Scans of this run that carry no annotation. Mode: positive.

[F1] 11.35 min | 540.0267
107.899   402; 123.076   368; 184.146   543; 201.992   534; 216.178   815; 255.312   539; 284.943   583; 299.169   390
300.364   761; 301.022   1000; 301.954   689; 347.819   391; 363.000   401; 375.800   503; 418.938   445; 419.248   413
429.454   433; 432.229   710; 437.263   552; 473.298   420; 505.336   532; 522.013   751

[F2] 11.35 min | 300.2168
56.965   210; 57.900   96; 80.993   248; 83.057   83; 83.972   71; 85.091   111; 86.071   1000; 94.991   93
98.952   134; 102.133   202; 109.082   74; 115.069   97; 123.118   573; 143.003   134; 158.995   142; 166.110   89
168.053   101; 192.907   112; 202.113   196; 216.022   253; 282.143   810; 284.112   74

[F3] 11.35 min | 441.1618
81.057   31; 99.026   1000; 119.043   94; 121.115   41; 122.977   92; 202.184   40; 352.132   347

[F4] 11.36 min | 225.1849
54.937   1000; 56.975   50; 68.918   44; 79.029   161; 81.084   368; 95.083   43; 105.058   263; 109.127   31
147.043   46; 151.003   45; 169.030   45; 197.073   30; 209.027   38

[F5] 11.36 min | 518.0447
61.985   1000; 72.967   60; 84.117   31; 101.976   68; 103.030   44; 165.058   45; 167.970   68; 184.032   41
186.997   35; 201.154   42; 202.189   101; 221.086   98; 225.082   53; 225.933   73; 238.949   65; 285.095   114
427.298   54; 472.054   34; 485.257   54; 485.571   31; 497.984   34; 499.998   91

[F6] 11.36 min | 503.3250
86.097   262; 88.042   72; 121.097   140; 123.032   117; 136.110   43; 149.031   51; 166.892   57; 181.929   42
184.095   34; 239.127   40; 281.179   37; 284.689   61; 299.033   160; 345.025   40; 349.193   32; 409.034   47
415.254   53; 440.306   41; 467.353   398; 475.226   38; 485.235   39; 503.320   1000

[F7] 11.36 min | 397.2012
81.068   59; 96.942   51; 119.068   791; 121.036   288; 123.033   58; 132.991   216; 161.182   59; 189.055   84
197.022   183; 198.931   85; 215.206   52; 225.009   59; 226.998   62; 232.874   78; 275.046   49; 337.067   54
351.249   56; 360.953   55; 361.389   73; 378.906   55; 379.373   65; 397.196   1000

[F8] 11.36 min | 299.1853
54.954   60; 56.987   109; 69.065   46; 81.092   54; 83.116   70; 95.008   49; 107.106   40; 109.042   52
116.983   87; 123.090   57; 133.033   138; 134.008   48; 135.139   133; 163.997   34; 164.938   200; 167.055   33
227.111   48; 229.051   49; 239.246   37; 253.148   48; 281.069   1000; 282.989   131

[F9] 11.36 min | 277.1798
56.959   138; 60.964   32; 68.939   35; 83.107   30; 86.977   43; 129.068   32; 133.094   42; 148.982   1000

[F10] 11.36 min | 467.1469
88.083   188; 95.094   160; 141.975   426; 172.998   159; 179.120   145; 183.852   225; 210.120   192; 233.231   152
251.049   193; 255.075   198; 315.237   157; 338.108   249; 393.863   145; 394.266   251; 394.860   872; 395.253   1000
407.205   154; 411.314   195; 412.028   151; 440.112   149; 450.255   535; 451.159   720

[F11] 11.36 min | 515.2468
100.087   294; 101.108   104; 119.095   118; 121.087   53; 123.011   168; 137.053   105; 164.979   55; 181.014   62
193.141   40; 197.185   52; 211.210   44; 235.038   37; 292.898   40; 310.998   40; 315.279   41; 316.987   45
385.152   53; 398.667   39; 421.073   36; 427.366   34; 469.173   153; 515.248   1000

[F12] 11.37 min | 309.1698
56.957   185; 58.971   1000; 69.051   42; 80.958   49; 85.075   53; 95.069   44; 109.022   57; 117.117   69
121.040   58; 123.045   432; 127.085   52; 132.997   55; 143.021   68; 145.001   48; 149.070   42; 193.125   46
213.014   78; 235.208   55; 249.131   48; 262.990   42; 291.220   105; 309.174   774

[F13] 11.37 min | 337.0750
64.978   59; 81.068   68; 83.029   1000; 86.999   61; 95.013   37; 98.995   55; 123.019   75; 133.054   30
141.050   63; 150.983   138; 159.012   129; 162.954   121; 171.147   39; 174.985   156; 180.957   32; 187.039   36
221.037   31; 226.938   94; 277.029   38; 319.184   48

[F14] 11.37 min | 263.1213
57.019   189; 68.965   124; 81.062   207; 83.045   133; 95.042   172; 109.092   241; 121.084   192; 123.094   114
133.014   177; 135.107   92; 145.057   98; 149.035   103; 151.094   133; 161.092   97; 162.963   225; 163.987   568
165.014   468; 201.146   95; 203.020   165; 207.066   151; 221.036   1000; 245.092   140

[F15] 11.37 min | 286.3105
69.086   35; 112.060   68; 135.032   171; 143.073   30; 200.968   1000

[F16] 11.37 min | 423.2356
69.042   379; 95.109   484; 123.058   602; 133.096   538; 143.100   697; 164.888   372; 179.018   473; 184.035   363
193.103   413; 201.992   763; 209.052   368; 219.124   636; 249.019   347; 259.025   550; 279.119   365; 285.060   634
303.081   350; 345.219   1000; 351.798   549; 363.135   407; 404.985   417; 405.404   397

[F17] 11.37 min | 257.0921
54.951   606; 56.974   903; 69.025   348; 70.984   350; 80.943   471; 83.082   423; 85.023   566; 95.027   407
97.054   407; 108.121   1000; 109.076   515; 121.021   460; 122.063   356; 123.030   473; 136.028   614; 145.062   418
159.021   342; 197.109   386; 201.113   299; 211.097   300; 229.164   328; 239.172   597

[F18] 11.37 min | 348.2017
80.973   162; 82.986   155; 83.997   142; 99.027   266; 109.133   128; 115.033   133; 123.000   203; 124.973   120
133.042   403; 135.147   135; 143.013   690; 145.033   238; 146.968   263; 147.965   122; 159.135   108; 171.068   1000
184.066   109; 202.162   591; 209.097   270; 216.075   257; 250.259   159; 332.310   114

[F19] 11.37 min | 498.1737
123.113   32; 202.068   34; 284.724   49; 412.276   40; 422.108   66; 423.175   159; 451.132   241; 452.192   1000

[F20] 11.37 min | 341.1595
54.931   74; 56.905   34; 69.023   37; 72.951   533; 91.042   503; 95.023   37; 99.017   597; 121.076   35
133.028   230; 140.131   33; 165.028   71; 177.007   1000; 193.129   33; 209.161   52; 227.138   32; 267.163   43
269.086   31; 323.101   67; 325.003   191

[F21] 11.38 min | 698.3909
102.114   177; 119.131   57; 123.140   119; 149.057   296; 166.983   362; 221.079   832; 222.922   54; 224.985   832
226.977   175; 239.110   1000; 281.042   122; 284.247   57; 295.068   683; 298.907   401; 299.273   402; 313.171   130
355.021   71; 369.155   542; 498.303   210; 558.332   42; 564.191   54; 598.111   69

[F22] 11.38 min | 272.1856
56.988   275; 57.973   197; 69.000   59; 84.079   54; 85.046   55; 100.124   151; 104.007   79; 109.048   89
110.981   95; 123.040   115; 125.074   64; 135.023   70; 139.008   91; 158.986   62; 159.901   75; 193.113   65
195.146   1000; 200.990   83; 254.281   491; 254.880   121; 255.271   109; 272.182   744

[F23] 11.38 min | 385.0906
73.039   149; 91.005   153; 99.003   69; 102.129   76; 123.147   61; 149.041   158; 166.968   160; 202.094   67
221.056   372; 225.065   1000; 227.050   164; 239.085   454; 281.057   33; 284.824   53; 295.095   137; 299.007   240
313.123   52; 335.139   32

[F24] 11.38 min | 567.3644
83.964   35; 98.994   34; 123.087   144; 201.978   102; 283.876   35; 284.292   53; 285.286   25; 323.319   26
325.794   68; 349.230   27; 373.176   23; 377.029   21; 395.307   23; 425.722   33; 426.083   32; 452.837   34
485.262   209; 485.706   71; 493.304   23; 526.357   116; 549.190   26; 567.361   1000

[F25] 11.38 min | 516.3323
85.102   366; 88.107   158; 100.123   277; 100.994   87; 119.117   1000; 123.016   55; 129.162   70; 133.127   74
135.132   199; 149.037   52; 202.132   78; 257.031   60; 317.933   109; 383.338   90; 386.274   57; 415.144   78
423.048   54; 439.397   71; 445.168   144; 456.106   63; 469.966   103; 498.527   52

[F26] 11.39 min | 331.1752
54.949   49; 56.961   49; 91.109   96; 97.064   58; 98.939   1000; 108.052   395; 109.062   84; 117.011   48
123.004   58; 124.152   56; 149.002   113; 165.037   74; 174.866   116; 177.008   116; 214.994   49; 228.850   143
229.182   95; 268.185   50; 271.077   260; 289.217   50; 295.280   45; 302.913   45

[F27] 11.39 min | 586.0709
68.971   108; 84.071   47; 111.906   116; 116.979   44; 118.983   46; 123.024   52; 129.988   1000; 133.075   37
184.063   50; 216.077   61; 218.026   38; 242.859   32; 313.363   45; 342.863   34; 372.172   33; 392.683   61
443.010   38; 526.239   56; 536.265   34; 551.470   35; 567.910   36; 568.304   75

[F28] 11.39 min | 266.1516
57.006   1000; 69.084   480; 71.033   270; 81.012   388; 85.012   406; 95.074   560; 97.093   302; 98.958   365
107.143   290; 109.022   410; 119.008   317; 121.077   444; 123.025   472; 133.026   525; 148.998   260; 165.010   258
179.135   304; 207.151   324; 221.203   420; 225.194   455; 238.998   292; 249.124   800

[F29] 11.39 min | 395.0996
81.111   149; 83.110   80; 95.030   107; 120.989   106; 123.039   198; 137.047   81; 143.032   146; 144.936   86
149.043   86; 164.996   777; 197.134   117; 202.166   110; 203.252   93; 208.980   91; 223.153   118; 225.031   183
230.985   1000; 321.028   117; 335.163   139; 339.056   228; 359.274   84; 377.247   270

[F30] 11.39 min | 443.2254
73.000   106; 73.968   79; 91.071   74; 97.038   31; 102.012   45; 121.052   48; 123.043   118; 132.982   91
148.955   309; 163.008   34; 167.099   286; 176.987   38; 221.089   688; 239.059   1000; 240.118   34; 274.066   38
281.097   39; 284.905   100; 298.974   258; 355.152   144; 383.204   42; 425.204   63

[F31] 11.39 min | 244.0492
57.006   62; 69.041   51; 72.984   304; 81.030   48; 83.078   1000; 84.989   118; 87.053   37; 97.000   41
102.961   54; 112.070   110; 123.044   67; 124.094   39; 129.934   61; 131.890   61; 144.002   41; 157.929   84
159.989   354; 180.131   41; 188.070   47; 215.885   100; 216.231   56; 225.959   74

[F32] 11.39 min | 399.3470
56.972   1000; 70.991   443; 71.979   278; 83.012   365; 85.067   324; 88.006   312; 96.960   252; 100.976   368
110.969   639; 112.047   373; 122.904   262; 128.914   676; 129.950   324; 133.075   342; 147.014   245; 161.126   611
198.966   649; 200.100   486; 213.205   257; 221.074   442; 300.160   574; 352.083   246

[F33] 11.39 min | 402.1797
73.002   186; 90.942   163; 98.978   783; 100.040   299; 149.064   240; 167.014   240; 171.045   206; 185.079   139
220.925   209; 221.238   162; 222.059   508; 224.974   784; 225.974   1000; 227.913   173; 239.169   469; 240.021   713
281.972   119; 295.057   282; 296.077   974; 299.323   138; 300.125   389; 314.129   279

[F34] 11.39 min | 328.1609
57.050   105; 73.049   44; 81.051   54; 84.019   48; 85.053   64; 91.063   73; 98.905   208; 123.114   98
142.969   60; 144.998   50; 153.942   45; 168.850   41; 184.135   80; 202.165   131; 216.044   113; 221.141   665
224.986   254; 226.987   73; 229.031   40; 234.008   85; 239.019   1000; 243.083   51

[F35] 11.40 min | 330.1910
56.988   110; 80.995   292; 84.945   462; 86.046   146; 91.121   1000; 95.026   113; 99.046   500; 115.073   444
138.166   107; 143.024   97; 149.026   428; 190.007   129; 223.153   346; 231.137   102; 239.249   160; 241.131   256
256.041   129; 271.088   153; 272.091   105; 277.136   170; 295.093   143; 312.130   217

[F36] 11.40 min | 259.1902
55.009   468; 56.901   432; 71.081   425; 81.031   434; 95.093   653; 98.962   543; 101.051   838; 111.075   1000
123.094   593; 128.918   573; 144.995   582; 147.106   365; 159.074   705; 175.119   791; 185.134   370; 199.199   406
200.884   564; 203.090   512; 213.010   526; 214.954   602; 231.122   636; 241.168   860

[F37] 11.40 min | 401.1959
70.907   48; 81.095   50; 83.059   65; 101.063   51; 105.096   745; 119.149   1000; 121.036   70; 123.018   127
125.048   52; 133.126   92; 135.119   62; 136.869   54; 152.930   47; 155.039   53; 161.969   59; 201.227   52
221.122   60; 265.188   72; 341.223   84; 366.096   50; 373.241   52; 401.191   950

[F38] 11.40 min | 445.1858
56.946   45; 70.996   48; 72.994   253; 133.077   122; 139.089   36; 147.075   37; 149.048   241; 167.077   158
185.104   109; 186.123   51; 203.111   399; 204.067   205; 223.102   75; 225.037   85; 239.013   59; 324.994   76
341.013   202; 343.099   36; 358.926   1000; 429.087   47

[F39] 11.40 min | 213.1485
54.896   680; 56.926   505; 68.992   1000; 70.947   273; 81.079   212; 83.055   329; 92.951   177; 97.126   299
99.020   739; 107.071   182; 109.066   251; 111.151   358; 121.072   455; 125.048   179; 126.023   281; 131.002   332
139.097   168; 141.052   242; 157.100   431; 167.022   169; 185.098   213; 195.199   260

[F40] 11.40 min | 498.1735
84.029   58; 102.104   81; 123.074   316; 124.115   48; 193.121   49; 202.133   104; 216.065   159; 279.212   63
284.722   109; 298.220   55; 302.122   49; 334.744   56; 379.141   47; 391.846   99; 399.217   61; 423.276   65
424.280   119; 450.994   49; 451.804   47; 452.242   259; 453.241   1000; 481.273   92

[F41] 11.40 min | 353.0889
56.963   127; 80.928   93; 82.950   87; 98.972   247; 100.012   115; 101.101   95; 121.032   82; 123.047   243
132.977   88; 139.034   86; 164.976   520; 188.962   1000; 195.033   81; 202.010   95; 212.192   84; 213.136   93
220.967   150; 235.053   72; 293.144   295; 307.033   104; 317.184   79; 335.081   228

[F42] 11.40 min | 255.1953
57.036   350; 68.989   123; 71.025   82; 83.007   131; 91.001   170; 95.038   154; 97.020   109; 98.929   75
109.098   438; 111.078   146; 120.976   79; 123.127   122; 125.108   81; 135.012   182; 137.146   180; 139.067   252
149.051   260; 151.094   217; 167.101   170; 191.058   117; 195.048   1000; 199.207   87

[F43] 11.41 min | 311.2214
56.962   72; 69.083   44; 70.973   45; 72.985   150; 91.044   148; 123.157   67; 146.823   57; 149.024   36
161.035   45; 208.963   32; 221.070   751; 225.057   374; 227.075   57; 237.110   32; 239.006   1000; 251.077   90
293.019   56

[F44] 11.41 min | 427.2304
56.954   82; 71.049   138; 81.006   32; 97.131   38; 121.128   116; 133.068   49; 139.036   278; 185.166   278
203.057   1000

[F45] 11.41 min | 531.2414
116.092   491; 119.129   461; 120.981   412; 122.872   1000; 124.045   567; 137.127   884; 193.091   364; 251.003   352
271.296   457; 284.279   468; 284.773   452; 360.059   405; 456.964   335; 467.290   443; 471.347   416; 476.262   351
485.184   370; 486.013   375; 489.220   580; 498.343   450; 502.916   375; 513.109   604

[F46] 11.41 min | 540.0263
123.020   848; 127.127   880; 132.943   624; 142.995   754; 184.006   952; 202.111   938; 234.154   565; 237.043   682
288.903   443; 306.820   541; 320.975   1000; 334.888   644; 335.341   449; 337.072   589; 343.159   491; 363.363   442
425.202   551; 452.304   745; 488.739   726; 493.305   743; 495.351   632; 523.119   609

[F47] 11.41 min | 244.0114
54.925   716; 72.966   267; 83.051   1000; 85.026   106; 102.013   58; 103.003   32; 111.939   60; 129.995   63
144.100   44; 157.926   52; 159.985   237; 214.126   43; 215.962   91; 226.062   55

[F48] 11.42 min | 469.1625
81.004   127; 122.994   458; 133.011   799; 142.034   125; 168.910   113; 184.121   133; 201.986   387; 216.079   215
284.265   124; 298.061   139; 301.160   99; 312.791   288; 319.117   1000; 326.130   124; 383.464   98; 391.944   130
397.699   105; 398.023   146; 423.266   210; 451.200   420; 452.023   99; 452.415   190

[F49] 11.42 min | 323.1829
56.951   348; 81.027   406; 82.991   437; 95.052   279; 98.922   924; 109.088   328; 121.016   379; 122.841   379
149.046   339; 151.034   251; 159.182   251; 188.991   230; 196.985   246; 205.029   286; 213.035   461; 220.994   291
235.115   298; 245.108   306; 262.944   250; 265.212   420; 287.263   285; 305.087   1000

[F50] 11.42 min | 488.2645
74.075   839; 119.019   1000; 123.085   64; 135.110   233; 203.064   34; 217.026   36; 274.195   30; 281.052   43
298.205   39; 308.152   36; 327.363   33; 415.339   35

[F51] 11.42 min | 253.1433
54.958   224; 56.896   545; 68.981   209; 81.014   235; 83.040   211; 85.037   229; 95.064   267; 97.109   162
98.940   790; 109.059   252; 119.132   194; 123.099   282; 133.039   318; 137.147   235; 141.092   475; 151.011   183
154.931   225; 179.053   1000; 197.087   914; 207.163   190; 225.127   259; 235.125   263

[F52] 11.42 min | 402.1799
84.950   558; 123.132   633; 148.969   754; 184.067   606; 222.042   371; 222.936   981; 224.045   751; 225.963   999
226.997   1000; 228.105   876; 239.947   469; 241.060   562; 241.965   376; 285.012   412; 296.341   466; 296.986   605
298.123   918; 299.915   790; 302.113   597; 345.115   644; 358.967   574; 387.117   855

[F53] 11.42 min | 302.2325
57.952   49; 67.006   118; 68.984   59; 81.052   76; 84.034   36; 85.058   89; 93.087   43; 95.013   102
99.010   1000; 102.084   469; 112.943   83; 123.097   257; 130.988   115; 141.040   85; 145.122   41; 162.151   58
200.857   61; 202.028   248; 213.027   139; 266.987   74; 284.173   141; 284.989   84

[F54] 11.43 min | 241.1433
54.930   906; 57.027   1000; 68.940   638; 71.032   407; 81.038   481; 82.932   401; 85.005   364; 93.047   343
95.071   479; 97.047   481; 98.999   354; 100.070   466; 105.063   464; 107.048   501; 109.040   633; 121.133   412
123.040   384; 140.996   326; 166.988   438; 185.024   762; 198.989   377; 222.956   404

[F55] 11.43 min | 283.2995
54.955   101; 88.104   354; 142.092   1000

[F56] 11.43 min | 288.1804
56.984   407; 74.106   97; 85.103   116; 86.114   166; 113.036   82; 116.109   99; 134.954   79; 140.990   100
147.055   149; 158.966   1000; 161.110   84; 165.028   175; 175.129   102; 197.012   87; 202.100   162; 202.934   335
215.059   960; 225.234   93; 226.248   78; 228.162   112; 270.077   148; 271.124   102

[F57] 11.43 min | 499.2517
81.116   112; 84.072   125; 102.088   117; 123.113   427; 130.023   125; 136.969   70; 166.096   92; 201.994   258
216.212   201; 217.138   93; 237.120   84; 284.975   443; 298.196   102; 367.110   71; 379.245   85; 412.664   118
424.298   158; 452.229   186; 453.148   1000; 463.201   83; 481.200   97; 499.259   795

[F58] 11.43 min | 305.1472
69.076   49; 81.001   46; 95.054   54; 102.087   66; 109.089   87; 111.074   73; 112.103   49; 119.050   44
121.038   83; 123.110   74; 134.997   94; 137.088   48; 145.074   51; 151.079   48; 164.078   1000; 165.073   87
202.054   71; 244.898   58; 245.294   47; 259.211   75; 269.159   51; 287.182   115

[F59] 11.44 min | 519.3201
73.036   150; 84.069   127; 99.987   147; 102.089   1000; 119.086   193; 123.117   244; 136.155   185; 149.076   192
166.877   205; 184.059   165; 221.014   187; 225.004   126; 238.983   205; 299.060   750; 333.016   125; 344.858   116
414.909   203; 419.709   161; 453.458   119; 456.190   210; 483.398   744; 500.989   223

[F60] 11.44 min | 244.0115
54.922   842; 56.966   253; 78.984   231; 80.962   294; 82.982   588; 84.064   1000; 98.983   629; 109.117   383
121.087   249; 132.977   214; 145.048   832; 147.014   219; 160.912   544; 162.942   839; 185.192   315; 189.007   651
199.133   262; 201.991   277; 203.082   208; 204.119   534; 216.990   383; 227.080   669

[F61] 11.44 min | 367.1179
57.063   30; 58.912   82; 84.951   63; 102.090   38; 123.121   62; 144.987   40; 163.067   32; 165.009   41
202.029   54; 202.971   1000; 225.999   130; 244.063   226; 307.191   49; 349.246   34

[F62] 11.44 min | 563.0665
91.044   275; 149.010   316; 198.076   300; 255.048   188; 263.168   216; 285.044   214; 288.875   197; 359.082   192
374.951   196; 399.180   319; 433.184   280; 461.296   357; 474.987   1000; 495.073   175; 495.419   242; 505.273   269
507.128   307; 527.080   270; 528.153   196; 531.308   173; 541.075   180; 545.274   244

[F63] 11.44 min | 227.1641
54.936   1000; 72.977   193; 83.085   443; 209.145   31

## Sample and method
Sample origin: Homo sapiens
Mass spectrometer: Orbitrap Eclipse
Method: MS/MS in quadrupole linear ion trap
Material: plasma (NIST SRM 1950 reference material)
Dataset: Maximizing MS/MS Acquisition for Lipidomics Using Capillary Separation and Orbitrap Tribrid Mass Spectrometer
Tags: lipidomics, nanoLC, tribrid instrument
MassIVE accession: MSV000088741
